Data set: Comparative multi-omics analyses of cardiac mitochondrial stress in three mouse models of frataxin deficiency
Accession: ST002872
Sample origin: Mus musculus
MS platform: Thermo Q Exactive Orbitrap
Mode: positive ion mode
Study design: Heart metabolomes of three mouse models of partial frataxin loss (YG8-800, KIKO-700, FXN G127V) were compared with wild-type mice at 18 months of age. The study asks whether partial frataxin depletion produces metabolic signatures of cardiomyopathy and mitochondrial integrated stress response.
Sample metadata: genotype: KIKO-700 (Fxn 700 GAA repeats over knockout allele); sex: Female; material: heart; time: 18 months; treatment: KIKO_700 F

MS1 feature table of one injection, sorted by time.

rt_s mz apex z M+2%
621 259.092 7.8e4 - -
621 176.092 7.5e4 - -
621 204.996 7.0e4 - -
621 387.036 6.9e4 - -
621 99.055 6.6e4 - -
621 169.080 6.4e4 - -
621 165.066 5.7e4 - -
623 372.319 3.3e5 - -
623 287.049 1.6e5 - -
623 822.116 1.0e5 - -
623 219.098 9.1e4 - -
623 229.119 8.3e4 - -
624 349.118 1.9e5 - -
624 270.010 1.4e5 - -
624 131.163 1.1e5 - -
624 279.093 1.0e5 - -
625 697.102 3.0e5 2 -
625 330.010 2.7e5 - -
625 130.022 2.3e5 - -
625 830.630 1.6e5 - -
625 885.622 1.3e5 - -
625 644.110 1.2e5 - -
625 114.055 1.2e5 - -
626 523.049 4.1e5 - -
626 230.045 3.0e5 - -
626 413.998 2.8e5 - -
626 126.366 2.2e5 - -
626 172.153 1.9e5 - -
626 759.611 1.6e5 - -
626 239.081 1.5e5 - -
626 171.095 1.5e5 - -
626 948.129 1.3e5 - -
626 108.008 1.1e5 - -
626 255.028 7.3e4 - -
627 147.065 4.0e5 - -
627 505.058 2.4e5 - -
627 128.107 1.6e5 - -
627 758.221 7.4e4 - -
628 130.057 3.5e5 - -
628 168.048 3.2e5 - -
628 111.055 2.5e5 - -
628 139.050 2.2e5 - -
628 688.588 2.1e5 - -
628 645.104 1.9e5 - -
628 144.047 1.8e5 - -
628 190.119 1.6e5 - -
628 380.112 1.4e5 - -
628 398.021 1.1e5 - -
630 630.074 2.5e5 - -
630 128.013 2.1e5 - -
630 189.031 2.0e5 - -
630 345.079 1.8e5 - -
630 447.347 1.3e5 - -
630 831.628 9.5e4 - -
630 95.024 8.7e4 - -
630 85.052 7.4e4 - -
631 879.109 1.5e5 - -
631 80.049 7.0e4 - -
632 80.964 3.6e5 - -
632 895.138 2.0e5 - -
632 389.346 1.6e5 - -
632 314.033 1.6e5 - -
632 379.050 1.5e5 - -
632 119.060 8.5e4 - -
632 71.902 6.2e4 - -
633 395.074 2.6e5 - -
633 258.064 1.5e5 - -
633 100.050 1.4e5 - -
633 112.039 1.3e5 - -
633 110.007 5.8e4 - -
634 384.090 4.1e5 - -
634 131.047 4.1e5 - -
634 149.038 3.5e5 - -
634 126.041 2.0e5 - -
634 126.000 2.0e5 - -
634 543.175 1.7e5 - -
634 959.672 1.5e5 - -
634 215.070 1.4e5 - -
635 216.063 4.2e5 - -
635 130.022 2.5e5 - -
635 126.010 2.5e5 - -
635 79.029 1.5e5 - -
635 793.204 1.4e5 - -
635 102.074 1.3e5 - -
635 273.095 1.2e5 - -
635 131.163 1.1e5 - -
635 114.055 6.6e4 - -
637 202.123 2.7e5 - -
637 240.054 1.9e5 - -
637 185.165 1.8e5 - -
637 174.128 1.7e5 - -
637 149.071 1.6e5 - -
637 260.136 1.4e5 - -
637 310.038 1.1e5 - -
637 110.060 1.0e5 - -
638 129.066 3.9e5 - -
638 392.288 1.4e5 - -
638 668.190 1.2e5 - -
638 180.045 1.1e5 - -
639 152.071 1.9e5 - -
639 274.092 1.5e5 - -
639 139.018 1.4e5 - -
639 574.096 1.3e5 - -
639 960.671 1.1e5 - -
639 310.114 1.1e5 - -
639 179.064 1.0e5 - -
639 279.094 9.0e4 - -
639 83.062 5.2e4 - -
640 146.081 3.2e5 - -
640 86.060 3.0e5 - -
640 170.058 2.3e5 - -
640 213.142 1.8e5 - -
640 87.044 1.7e5 - -
640 229.155 1.5e5 - -
640 130.060 1.3e5 - -
640 359.193 1.3e5 - -
640 134.081 1.3e5 - -
640 199.181 1.2e5 - -
640 99.055 1.2e5 - -
640 225.072 1.0e5 - -
640 810.133 9.8e4 - -
640 169.080 9.4e4 - -
640 139.087 8.8e4 - -
640 794.130 8.5e4 - -
640 143.082 8.2e4 - -
640 292.103 6.5e4 - -
641 82.053 2.5e5 - -
641 195.032 1.5e5 - -
641 230.140 1.1e5 - -
641 544.104 1.1e5 - -
641 273.108 9.5e4 - -
641 190.050 8.7e4 - -
641 161.071 6.7e4 - -
641 159.158 6.7e4 - -
641 267.077 6.7e4 - -
641 229.067 6.4e4 - -
641 164.071 6.1e4 - -
643 198.124 4.0e5 1 -
643 124.087 3.5e5 - -
643 154.134 1.4e5 - -
643 229.228 1.3e5 - -
643 147.058 9.0e4 - -
643 419.088 7.3e4 - -
643 358.197 6.9e4 - -
643 397.124 6.0e4 - -
643 149.077 5.2e4 - -
643 203.223 4.6e4 - -
643 154.086 3.8e4 - -
644 130.046 2.8e5 - -
644 114.062 1.5e5 - -
644 114.062 1.1e5 - -
644 508.106 1.0e5 - -
644 166.051 8.1e4 - -
644 215.223 7.0e4 - -
644 136.076 6.7e4 - -
644 291.155 6.0e4 - -
644 100.039 5.9e4 - -
644 170.040 5.6e4 - -
644 164.144 4.7e4 - -
644 435.053 4.7e4 - -
644 245.107 3.6e4 - -
645 914.147 3.4e5 1 17
645 201.054 1.3e5 - -
645 258.076 9.2e4 - -
645 225.054 7.2e4 - -
645 203.114 6.7e4 - -
645 148.097 6.3e4 - -
645 345.140 5.7e4 - -
645 416.373 5.7e4 - -
645 106.086 5.6e4 - -
645 162.076 4.8e4 - -
645 126.103 4.3e4 - -
645 185.022 3.9e4 - -
646 104.107 2.3e5 - -
646 291.119 1.5e5 - -
646 247.129 1.3e5 - -
646 132.082 9.7e4 - -
646 936.128 9.7e4 - -
646 333.177 7.9e4 - -
646 170.093 7.8e4 - -
646 114.072 7.0e4 - -
646 187.072 6.9e4 - -
646 158.165 6.6e4 - -
646 138.092 6.1e4 - -
646 215.158 5.9e4 - -
646 420.332 5.9e4 - -
646 212.083 5.6e4 - -
646 116.143 5.5e4 - -
646 758.222 5.2e4 - -
646 387.199 4.9e4 - -
646 304.151 4.6e4 - -
646 124.052 3.8e4 - -
647 367.122 1.4e5 - -
647 304.097 1.2e5 - -
647 132.073 1.0e5 - -
647 382.172 8.5e4 - -
647 288.119 8.0e4 - -
647 343.165 5.9e4 - -
647 112.087 4.8e4 - -
647 219.098 4.3e4 - -
